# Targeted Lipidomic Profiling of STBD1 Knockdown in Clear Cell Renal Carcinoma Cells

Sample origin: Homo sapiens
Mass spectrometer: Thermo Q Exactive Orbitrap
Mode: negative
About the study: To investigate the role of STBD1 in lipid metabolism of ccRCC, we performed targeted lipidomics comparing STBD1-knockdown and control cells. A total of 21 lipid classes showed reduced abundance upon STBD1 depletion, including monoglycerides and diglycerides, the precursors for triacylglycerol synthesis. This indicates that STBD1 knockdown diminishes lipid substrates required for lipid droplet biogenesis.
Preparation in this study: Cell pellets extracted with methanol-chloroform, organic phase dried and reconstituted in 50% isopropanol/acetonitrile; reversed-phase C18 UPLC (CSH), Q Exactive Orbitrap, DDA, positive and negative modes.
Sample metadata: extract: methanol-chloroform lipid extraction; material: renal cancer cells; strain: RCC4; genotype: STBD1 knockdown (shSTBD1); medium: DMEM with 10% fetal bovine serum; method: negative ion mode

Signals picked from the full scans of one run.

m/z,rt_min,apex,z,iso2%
894.8430,20.57,5.7e4,-,-
753.8526,20.57,5.4e4,-,-
834.8416,20.57,5.4e4,-,-
821.8407,20.57,5.0e4,-,-
795.8374,20.57,4.3e4,-,-
827.3579,20.57,4.0e4,-,-
789.8523,20.57,3.9e4,-,-
868.8369,20.57,3.8e4,-,-
931.8118,20.57,3.3e4,-,-
793.3634,20.57,3.1e4,-,-
634.8894,20.57,2.9e4,-,-
1056.7813,20.57,2.8e4,-,-
203.0598,20.57,2.4e4,-,-
891.8334,20.57,2.0e4,-,-
647.8594,20.57,1.8e4,-,-
786.8435,20.60,7.5e4,1,-
852.8210,20.60,5.2e4,-,-
922.8176,20.60,4.7e4,-,-
823.8459,20.60,3.7e4,-,-
892.8033,20.60,3.6e4,-,-
858.8127,20.60,2.7e4,-,-
725.3750,20.60,1.9e4,-,-
316.9579,20.60,1.9e4,-,-
934.7913,20.63,1.7e5,1,-
829.8307,20.63,5.0e4,-,-
1138.7528,20.63,4.4e4,-,-
965.8050,20.63,4.3e4,-,-
856.7746,20.63,3.7e4,-,-
693.8555,20.63,3.2e4,-,-
727.8495,20.63,3.1e4,-,-
1206.7382,20.63,2.9e4,-,-
897.8168,20.63,2.7e4,-,-
1086.7375,20.63,2.0e4,-,-
866.8040,20.65,1.8e5,1,-
526.8670,20.65,1.5e5,-,-
662.8428,20.65,1.4e5,-,-
798.8173,20.65,1.4e5,1,14
390.8921,20.65,1.2e5,-,-
458.8792,20.65,1.1e5,-,-
254.9170,20.65,1.1e5,-,-
322.9048,20.65,1.0e5,-,-
1002.7781,20.65,1.0e5,-,-
1070.7640,20.65,5.5e4,-,-
924.7625,20.65,3.8e4,-,-
736.7870,20.65,3.6e4,-,-
668.7999,20.65,3.5e4,-,-
872.7604,20.65,3.3e4,-,-
863.8261,20.65,3.3e4,-,-
652.8137,20.65,3.2e4,-,-
260.8739,20.65,3.1e4,-,-
788.7883,20.65,3.1e4,-,-
1018.7525,20.65,2.9e4,-,-
746.8038,20.65,2.9e4,-,-
940.7465,20.65,2.6e4,-,-
584.8262,20.65,2.4e4,-,-
464.8357,20.65,1.8e4,-,-
594.8554,20.68,1.7e5,-,-
238.8917,20.68,4.8e4,-,-
814.7917,20.68,3.7e4,-,-
804.7730,20.68,3.2e4,-,-
882.7781,20.68,3.0e4,-,-
600.8121,20.68,2.9e4,-,-
928.7750,20.68,2.7e4,-,-
588.8382,20.68,2.2e4,-,-
610.8292,20.68,2.2e4,-,-
532.8239,20.68,2.1e4,-,-
542.8413,20.68,2.0e4,-,-
328.8614,20.68,2.0e4,-,-
516.8380,20.68,2.0e4,-,-
396.8484,20.68,1.9e4,-,-
776.8180,20.68,1.7e4,-,-
380.8634,20.68,1.3e4,-,-
860.7870,20.71,2.3e4,-,-
678.8176,20.71,2.3e4,-,-
792.8023,20.71,1.8e4,-,-
956.7842,20.71,1.7e4,-,-
996.7653,20.71,1.4e4,-,-
474.8538,20.71,1.2e4,-,-
520.8510,20.73,1.7e4,-,-
656.8279,20.76,2.1e4,-,-
708.8297,20.76,1.8e4,-,-
616.8470,20.79,1.9e4,-,-
548.8594,20.81,1.7e4,-,-
219.8456,20.87,7.0e4,-,-
243.9532,21.88,3.1e4,-,-
217.8653,22.40,1.6e5,-,-
239.9493,22.40,1.6e5,-,-
205.8394,22.40,1.6e5,-,-
207.8365,22.40,1.5e5,-,-
225.8972,22.40,1.4e5,-,-
346.8721,22.40,1.2e5,-,-
206.9721,22.40,1.1e5,-,-
229.9205,22.40,8.1e4,-,-
348.8696,22.40,7.1e4,-,-
227.8942,22.40,5.0e4,-,-
255.8223,22.40,2.1e4,-,-
207.9308,22.40,2.0e4,-,-
224.8033,22.40,1.9e4,-,-
267.8481,22.40,1.4e4,-,-
222.7647,22.43,1.5e4,-,-
